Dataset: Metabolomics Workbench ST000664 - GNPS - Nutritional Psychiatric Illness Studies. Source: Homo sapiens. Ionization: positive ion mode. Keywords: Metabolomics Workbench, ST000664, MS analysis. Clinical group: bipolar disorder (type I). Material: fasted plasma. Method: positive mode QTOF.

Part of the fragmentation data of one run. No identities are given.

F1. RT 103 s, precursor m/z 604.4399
133.0859 | 423
165.0927 | 283
184.0730 | 580
261.2285 | 207
305.2481 | 717
447.2550 | 311
447.2719 | 344
460.2336 | 235
519.3216 | 612
528.3445 | 623
544.3509 | 199
546.3541 | 6245
587.4114 | 2314
587.4490 | 190
604.4407 | 10000

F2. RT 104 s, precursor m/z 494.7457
59.0625 | 884
165.0298 | 2955
184.0703 | 7283
229.0045 | 1740
435.1817 | 10000
459.3651 | 8628
476.3793 | 1255
477.2037 | 2512
477.2261 | 2093

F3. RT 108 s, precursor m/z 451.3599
59.0623 | 4284
89.0611 | 422
100.1123 | 188
133.0863 | 1221
177.1093 | 470
195.0330 | 1018
283.1746 | 3168
293.1762 | 1450
304.8641 | 247
356.9257 | 178
390.9740 | 2605
391.1271 | 558
407.1870 | 285
408.9833 | 857
415.3627 | 480
433.3645 | 735
434.2151 | 784
451.3573 | 10000

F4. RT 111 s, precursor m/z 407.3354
59.0623 | 1296
89.0619 | 2189
133.0882 | 1848
144.0938 | 607
149.0513 | 463
151.1010 | 1296
213.1390 | 739
214.9498 | 927
224.0605 | 1010
239.1487 | 7012
282.0490 | 2053
286.9783 | 643
297.0822 | 872
298.0756 | 1092
347.1588 | 707
347.1898 | 2593
390.3027 | 1000
407.3333 | 10000

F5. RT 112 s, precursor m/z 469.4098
59.0630 | 309
89.0610 | 2579
90.0639 | 432
133.0861 | 3274
134.0892 | 975
177.1113 | 1374
178.1139 | 367
195.1245 | 429
240.1552 | 886
283.1764 | 9176
284.1779 | 9923
409.2217 | 321
415.3542 | 539
433.3631 | 507
433.3799 | 353
452.3660 | 10000

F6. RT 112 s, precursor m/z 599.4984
59.0627 | 3364
116.9643 | 239
195.0366 | 5703
237.0830 | 5522
253.0872 | 703
319.1984 | 1315
405.1833 | 444
437.1714 | 462
485.2658 | 486
521.1315 | 252
537.2801 | 256
539.1422 | 769
582.2507 | 1066
599.5038 | 10000

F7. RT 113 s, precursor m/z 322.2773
81.0696 | 806
97.9924 | 443
151.0974 | 275
262.9825 | 1633
263.0031 | 363
287.2491 | 569
304.2265 | 585
305.1417 | 782
322.2776 | 10000

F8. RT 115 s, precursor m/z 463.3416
59.0632 | 4536
100.1158 | 347
195.0396 | 484
269.2030 | 995
319.1985 | 464
327.0643 | 313
343.1945 | 10000
344.1924 | 321
359.1839 | 3064
403.2113 | 2261
417.3687 | 531
445.3151 | 366
446.1166 | 1525
463.3412 | 4194

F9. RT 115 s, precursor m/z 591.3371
59.0634 | 660
59.0722 | 165
184.0724 | 275
195.0318 | 666
310.9603 | 252
397.2931 | 143
448.9829 | 152
474.2763 | 156
494.4101 | 238
494.4446 | 238
511.4408 | 404
531.2208 | 165
531.3525 | 247
533.3463 | 4514
574.3852 | 257
574.4174 | 171
574.4376 | 171
591.3445 | 10000

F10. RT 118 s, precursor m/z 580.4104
184.0736 | 1158
504.3453 | 590
522.3533 | 10000
580.4073 | 1326

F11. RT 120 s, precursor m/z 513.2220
59.0631 | 66
104.1094 | 146
116.9651 | 62
146.8757 | 139
148.8906 | 423
184.0741 | 78
185.0740 | 78
185.0853 | 65
187.0733 | 52
195.0382 | 508
213.2278 | 56
232.9841 | 1564
250.9925 | 654
319.1940 | 1599
319.2143 | 68
453.2854 | 81
495.4015 | 85
513.2233 | 10000

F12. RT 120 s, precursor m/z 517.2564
105.0699 | 534
117.0696 | 385
119.0501 | 194
119.0873 | 3011
133.0624 | 1232
307.1264 | 936
517.2532 | 10000

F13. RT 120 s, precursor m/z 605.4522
217.0188 | 867
325.2121 | 10000
605.4445 | 2385

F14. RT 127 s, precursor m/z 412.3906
58.9223 | 433
59.0626 | 7915
59.9948 | 291
100.1149 | 1176
217.0185 | 2395
218.0207 | 2262
232.9868 | 1958
292.9987 | 886
352.0269 | 353
412.3869 | 10000

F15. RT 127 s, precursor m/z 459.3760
59.0649 | 6395
89.0598 | 319
319.2004 | 3024
338.9763 | 2492
459.3789 | 10000

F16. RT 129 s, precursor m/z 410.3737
59.0635 | 4685
149.0246 | 2008
195.0312 | 262
279.1539 | 432
352.3284 | 176
375.2687 | 227
393.2339 | 815
410.3738 | 10000

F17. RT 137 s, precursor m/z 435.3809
59.0632 | 3918
195.0314 | 272
295.1952 | 223
377.1930 | 505
377.2090 | 821
393.1696 | 516
395.2172 | 258
417.3559 | 664
435.3796 | 10000

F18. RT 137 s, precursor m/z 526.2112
184.0734 | 503
185.0781 | 308
223.0516 | 561
279.1130 | 316
321.0343 | 401
327.2003 | 687
397.0575 | 432
453.1235 | 1415
509.1838 | 10000
526.2164 | 748

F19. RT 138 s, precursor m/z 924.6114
195.1225 | 3618
217.0300 | 356
377.3258 | 6396
394.3537 | 10000
411.0356 | 360
411.0496 | 382
531.2643 | 391

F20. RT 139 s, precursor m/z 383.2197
81.0706 | 1241
83.0495 | 854
107.0886 | 1027
119.0850 | 10000
131.0892 | 568
133.0666 | 636
147.0820 | 602
147.1169 | 1508
157.0995 | 553
159.0211 | 556
161.1292 | 560
211.0512 | 1121
215.0891 | 647
223.0481 | 953
301.2109 | 5151
323.1837 | 991
323.2733 | 892
327.1280 | 1395

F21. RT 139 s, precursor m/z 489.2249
146.8732 | 570
148.8882 | 239
195.0368 | 273
232.9812 | 2917
250.9936 | 793
294.9944 | 634
295.0150 | 269
429.1441 | 162
489.2238 | 10000

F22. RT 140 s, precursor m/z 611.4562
295.1945 | 10000
313.2061 | 2471
355.2192 | 1185
551.4363 | 8135
569.4464 | 854
611.4553 | 2014

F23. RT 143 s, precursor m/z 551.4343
119.0862 | 2695
120.0894 | 1035
133.0664 | 498
135.0823 | 525
136.0823 | 432
235.1473 | 507
237.1618 | 1014
238.1673 | 905
295.1936 | 10000
309.1324 | 444
310.1357 | 405
313.2037 | 2542
357.2845 | 408
399.2154 | 532
414.1969 | 627
491.2234 | 640
534.2908 | 9702
551.4359 | 8696

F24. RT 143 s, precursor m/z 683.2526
217.0165 | 410
232.9818 | 717
324.9104 | 930
427.0143 | 10000
445.0222 | 3215
535.2819 | 322
683.2527 | 9136

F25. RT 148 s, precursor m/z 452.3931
59.0622 | 628
71.0848 | 257
89.0598 | 978
100.1156 | 244
133.0878 | 1780
177.1091 | 544
177.1249 | 244
195.1273 | 256
239.1484 | 7686
255.1549 | 409
258.2772 | 667
280.3026 | 654
298.3073 | 527
321.2128 | 262
380.2363 | 285
417.3275 | 822
435.3652 | 4211
452.3911 | 10000

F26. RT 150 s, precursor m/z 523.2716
59.0629 | 1183
59.0734 | 302
184.0737 | 1122
185.0751 | 913
195.0378 | 366
240.0004 | 304
403.2126 | 8447
404.2377 | 395
421.2162 | 806
463.1429 | 423
463.2292 | 1110
469.3909 | 319
479.2421 | 645
481.2252 | 431
505.3327 | 331
505.3493 | 368
505.4100 | 663
523.2734 | 10000

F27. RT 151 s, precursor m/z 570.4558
89.0594 | 388
133.0872 | 789
177.1115 | 347
283.1786 | 212
371.2265 | 2825
376.3070 | 163
414.9708 | 147
445.0029 | 114
459.0115 | 193
459.0387 | 154
512.3849 | 190
524.3629 | 343
525.3699 | 852
525.3958 | 206
535.1653 | 125
535.2241 | 125
553.4350 | 282
570.4530 | 10000

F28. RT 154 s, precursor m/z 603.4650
321.2098 | 10000
339.2221 | 1875
603.4631 | 7861

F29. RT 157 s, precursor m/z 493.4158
59.0631 | 1592
125.0006 | 178
195.0361 | 703
239.0003 | 409
251.0480 | 671
252.0486 | 505
307.1094 | 464
308.1126 | 837
363.1708 | 1047
364.1758 | 2109
413.3355 | 296
419.2273 | 379
420.2378 | 1887
433.0286 | 344
434.2751 | 525
476.2996 | 4611
476.3930 | 173
493.4209 | 10000

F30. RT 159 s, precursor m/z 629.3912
116.9683 | 486
133.0851 | 612
177.1134 | 682
178.1131 | 312
195.0366 | 10000
299.1433 | 622
346.0212 | 301
347.0369 | 335
415.2419 | 513
416.2567 | 1156
435.2971 | 375
435.3638 | 488
466.2267 | 622
525.2111 | 309
547.3547 | 1074
599.8113 | 529
629.3994 | 7559

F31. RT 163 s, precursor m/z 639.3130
337.0270 | 247
338.0279 | 159
339.0276 | 192
394.0888 | 238
395.0929 | 223
471.1212 | 171
526.1816 | 546
527.1856 | 1079
582.2460 | 1083
583.2458 | 5161
639.3088 | 10000

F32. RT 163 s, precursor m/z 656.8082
525.1798 | 402
526.1769 | 455
527.1826 | 829
581.2408 | 1683
582.2448 | 1002
583.2464 | 3901
637.3024 | 4792
638.3086 | 312
639.3094 | 10000
640.3154 | 994
654.3345 | 609
656.8055 | 1245

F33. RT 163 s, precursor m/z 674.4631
163.1116 | 231
219.1751 | 287
267.1235 | 3057
323.1852 | 4604
379.2473 | 612
415.1721 | 2830
433.1845 | 2468
471.2364 | 2783
489.2467 | 3113
527.2956 | 4519
545.3079 | 6924
583.3613 | 1059
601.3721 | 3062
639.4240 | 761
657.4368 | 1587
674.4575 | 10000

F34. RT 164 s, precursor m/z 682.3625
337.0283 | 87
469.1077 | 72
525.1772 | 347
581.2419 | 1281
637.3040 | 2334
682.3610 | 10000

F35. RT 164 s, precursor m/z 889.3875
59.0636 | 758
195.0362 | 2913
253.0897 | 10000
695.3552 | 3008
889.3822 | 2695

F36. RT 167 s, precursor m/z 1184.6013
397.2023 | 527
531.2744 | 10000
548.3002 | 1003
637.3056 | 876
853.3096 | 446
854.3174 | 801
1184.5989 | 4282

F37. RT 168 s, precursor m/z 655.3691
525.1787 | 396
526.1827 | 1033
581.2418 | 870
582.2451 | 4114
637.3044 | 359
638.3068 | 10000

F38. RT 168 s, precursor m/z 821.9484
353.2692 | 335
525.1705 | 305
581.2406 | 1459
637.3029 | 8950
638.3065 | 362
654.3259 | 2148
656.8106 | 2834
659.2845 | 10000
660.2897 | 436
821.9468 | 783

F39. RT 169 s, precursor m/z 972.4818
525.1797 | 365
581.2440 | 1582
637.3042 | 10000
654.3300 | 2211
972.4784 | 1748

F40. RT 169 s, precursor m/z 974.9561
337.2876 | 400
581.2287 | 745
581.2517 | 1117
637.3002 | 10000
638.2936 | 643
638.3154 | 551
639.3066 | 804
643.3195 | 415
654.3334 | 1348
655.3522 | 349
659.2466 | 373
659.2843 | 6006
966.4337 | 847
974.9608 | 3701

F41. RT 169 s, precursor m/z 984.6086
581.2389 | 1020
637.3032 | 10000
654.3301 | 5410
984.6059 | 562

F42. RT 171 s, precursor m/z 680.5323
231.1449 | 816
239.2377 | 1953
240.2407 | 1715
241.2458 | 718
295.1953 | 794
313.2737 | 5098
314.2780 | 6836
315.2817 | 2852
331.2844 | 8467
332.2893 | 10000
333.2918 | 5835
348.3112 | 3167
349.3136 | 4946
350.2594 | 8071
350.3206 | 4990
515.3956 | 9126
663.4399 | 681
680.5371 | 1313

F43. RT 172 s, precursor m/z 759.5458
295.1945 | 2371
313.2049 | 521
369.2323 | 1071
387.2430 | 615
429.2527 | 10000
607.4596 | 692
625.4736 | 1111
699.5077 | 3441

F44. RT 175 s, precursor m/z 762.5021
295.1944 | 2006
313.2056 | 472
369.2323 | 518
387.2349 | 334
431.2508 | 222
432.2278 | 7295
450.2360 | 252
608.4666 | 287
699.5065 | 648
700.5045 | 674
700.5294 | 257
702.5106 | 225
762.4988 | 10000

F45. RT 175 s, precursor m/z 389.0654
116.9685 | 2625
134.9785 | 419
195.0364 | 10000
371.0555 | 2024
389.0669 | 497

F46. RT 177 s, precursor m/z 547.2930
217.0177 | 10000
353.2672 | 1289
426.9995 | 662
429.2494 | 309
474.1860 | 389
487.0531 | 526
488.2816 | 757
547.2907 | 2893

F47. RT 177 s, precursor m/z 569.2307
59.0606 | 122
238.9989 | 553
374.3615 | 154
404.9947 | 240
448.9837 | 1558
507.2572 | 179
509.0178 | 359
509.1997 | 269
509.2302 | 314
509.2543 | 964
509.2777 | 448
511.3835 | 90
533.4452 | 367
534.4341 | 161
534.4679 | 367
551.4495 | 280
569.2255 | 10000

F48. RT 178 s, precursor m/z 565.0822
116.9692 | 302
195.0354 | 2542
310.9995 | 445
329.0042 | 1421
353.0406 | 398
371.0546 | 10000

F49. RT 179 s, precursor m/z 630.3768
83.0919 | 238
100.1131 | 1797
119.0854 | 1115
133.0637 | 439
263.1230 | 396
397.1988 | 440
411.1835 | 351
531.2711 | 5845
628.3625 | 204
630.3796 | 10000

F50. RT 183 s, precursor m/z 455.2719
321.2100 | 10000
335.2206 | 487
339.2251 | 1451
353.2290 | 333
395.2522 | 1969
397.3190 | 353
455.2664 | 4780

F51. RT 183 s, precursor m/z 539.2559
104.1094 | 679
107.0481 | 922
131.0374 | 286
131.0527 | 476
144.0562 | 399
159.0804 | 2803
175.0037 | 330
175.0233 | 220
184.0714 | 1773
185.0736 | 396
185.0849 | 340
231.0768 | 758
476.8876 | 545
477.2524 | 1636
483.1867 | 1333
483.1960 | 1097
521.3838 | 950
539.2559 | 10000

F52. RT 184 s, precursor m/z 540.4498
89.0637 | 613
133.0891 | 1086
159.0830 | 890
177.1079 | 766
184.0697 | 529
221.1346 | 386
239.1372 | 753
251.2045 | 508
327.2008 | 4741
354.2656 | 367
451.3933 | 552
469.3982 | 704
480.2405 | 427
480.2575 | 854
487.3976 | 574
505.4229 | 2148
523.4366 | 1635
540.4438 | 10000

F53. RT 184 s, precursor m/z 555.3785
59.0639 | 768
207.0327 | 927
223.0643 | 1659
224.0656 | 1245
266.9984 | 1310
267.9941 | 465
268.0052 | 648
281.0492 | 1616
282.0498 | 1465
342.0210 | 507
355.0768 | 3203
356.0712 | 6162
371.1043 | 3264
372.1042 | 10000
446.1100 | 643
538.1512 | 1812
538.4632 | 588
555.3766 | 3013

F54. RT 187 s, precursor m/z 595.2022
59.0626 | 4283
195.0356 | 294
239.0004 | 1192
401.1870 | 1474
535.1822 | 1945
535.2720 | 2432
559.4722 | 249
560.4671 | 2488
578.4862 | 1517
595.1996 | 10000

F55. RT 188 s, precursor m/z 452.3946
59.0642 | 841
89.0608 | 1824
89.0671 | 295
133.0853 | 2925
177.1139 | 728
239.1483 | 7808
399.3229 | 312
435.3749 | 6221
452.3898 | 10000

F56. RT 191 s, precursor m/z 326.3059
70.0680 | 144
88.0770 | 1052
309.2305 | 1007
309.2838 | 302
309.3012 | 302
326.3029 | 10000

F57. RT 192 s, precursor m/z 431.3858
59.0608 | 312
116.9688 | 2050
134.9791 | 449
152.9902 | 503
165.0882 | 1025
173.1353 | 568
195.0363 | 5410
209.1550 | 456
237.0831 | 10000
244.1895 | 1048
312.3029 | 907
321.2098 | 1840
413.3461 | 558
431.3903 | 3589

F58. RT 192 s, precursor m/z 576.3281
111.0445 | 305
119.0846 | 2389
135.0878 | 374
195.0343 | 382
232.9954 | 442
235.1446 | 667
263.1253 | 953
307.1171 | 931
379.2830 | 627
397.1885 | 930
397.2063 | 2021
411.1838 | 1517
513.2840 | 328
517.2645 | 916
531.2725 | 10000

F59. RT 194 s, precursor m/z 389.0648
116.9686 | 2500
134.9787 | 322
195.0361 | 10000
371.0555 | 2040
389.0612 | 803

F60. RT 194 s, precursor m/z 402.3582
95.0853 | 743
150.0246 | 2799
156.1399 | 3806
174.1479 | 8544
195.0318 | 4254
269.2528 | 10000
290.0628 | 5838
385.2253 | 2989
385.2960 | 4485
385.3167 | 2991
385.3472 | 5981

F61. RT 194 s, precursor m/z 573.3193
116.9688 | 424
119.0862 | 756
133.1008 | 591
159.1205 | 330
161.1323 | 2194
195.0365 | 5200
217.0182 | 8291
263.1299 | 478
307.1272 | 287
373.2344 | 253
379.2563 | 319
379.2857 | 3335
411.1836 | 265
511.2207 | 444
532.2319 | 1660
556.3159 | 591
556.3354 | 257
573.3190 | 10000

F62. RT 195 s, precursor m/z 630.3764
100.1146 | 3768
119.0862 | 1447
195.0367 | 757
238.9957 | 1118
436.2889 | 629
436.3811 | 755
504.9761 | 3046
531.0352 | 2777
531.2831 | 10000
545.1983 | 2954
595.1375 | 735
630.3680 | 4766

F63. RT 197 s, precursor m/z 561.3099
217.0176 | 10000
367.2785 | 1109
561.3099 | 2517

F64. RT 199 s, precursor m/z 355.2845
59.0607 | 1515
83.0922 | 200
228.2290 | 993
239.2330 | 1017
266.9988 | 1252
295.0132 | 753
310.3037 | 1544
325.0473 | 395
338.3471 | 2822
355.2848 | 10000

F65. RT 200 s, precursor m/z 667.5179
309.2093 | 2122
323.2232 | 3481
327.2151 | 316
327.2236 | 158
341.2372 | 1138
383.2458 | 545
607.4930 | 3296
667.5165 | 10000

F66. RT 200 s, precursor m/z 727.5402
309.2101 | 1580
323.2262 | 1108
327.2226 | 535
341.2350 | 398
383.2584 | 1105
443.2678 | 2715
607.4970 | 1500
667.5162 | 10000
668.5143 | 392

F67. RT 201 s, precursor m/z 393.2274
59.0638 | 4320
60.0669 | 556
115.0732 | 385
116.9688 | 388
149.0247 | 10000
150.0257 | 439
151.0287 | 1910
167.0327 | 1159
167.0452 | 464
195.0343 | 3425
206.2054 | 1030
217.0172 | 4403
235.2033 | 458
261.1574 | 1449
352.2968 | 673
352.3187 | 2357
357.2813 | 1356
376.2456 | 1392

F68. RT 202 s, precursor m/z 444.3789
59.0629 | 8071
100.1127 | 571
310.2158 | 709
323.2261 | 465
324.2303 | 1689
342.2370 | 417
384.2517 | 392
444.3795 | 10000

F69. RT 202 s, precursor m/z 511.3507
59.0641 | 1593
104.1122 | 77
184.0750 | 306
185.0702 | 170
195.0359 | 682
217.0138 | 221
317.2046 | 268
368.2843 | 289
390.9731 | 1759
408.9812 | 228
453.3215 | 320
511.3543 | 10000

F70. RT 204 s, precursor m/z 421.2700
59.0613 | 662
94.9864 | 917
112.9985 | 1666
169.0264 | 10000
195.0369 | 657
198.9491 | 663
257.0020 | 2693
257.0131 | 503
275.0212 | 520
338.9734 | 577
339.2099 | 1443
379.0608 | 305
421.2693 | 9424

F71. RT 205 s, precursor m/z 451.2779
268.2727 | 392
341.3063 | 764
342.3102 | 4021
415.3407 | 445
416.3454 | 10000
434.3541 | 1586

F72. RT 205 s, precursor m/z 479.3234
59.0630 | 5562
195.0428 | 942
309.2000 | 191
309.2173 | 191
419.2209 | 296
479.3224 | 10000

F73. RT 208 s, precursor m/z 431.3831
116.9683 | 1866
134.9789 | 308
161.0365 | 430
195.0365 | 7012
237.0828 | 10000
413.3267 | 814
431.3835 | 2534

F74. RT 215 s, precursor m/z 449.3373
59.0629 | 10000
116.9690 | 515
195.0347 | 595
255.0038 | 600
342.3101 | 1344
414.3301 | 1453
432.3410 | 1354
449.3384 | 9663
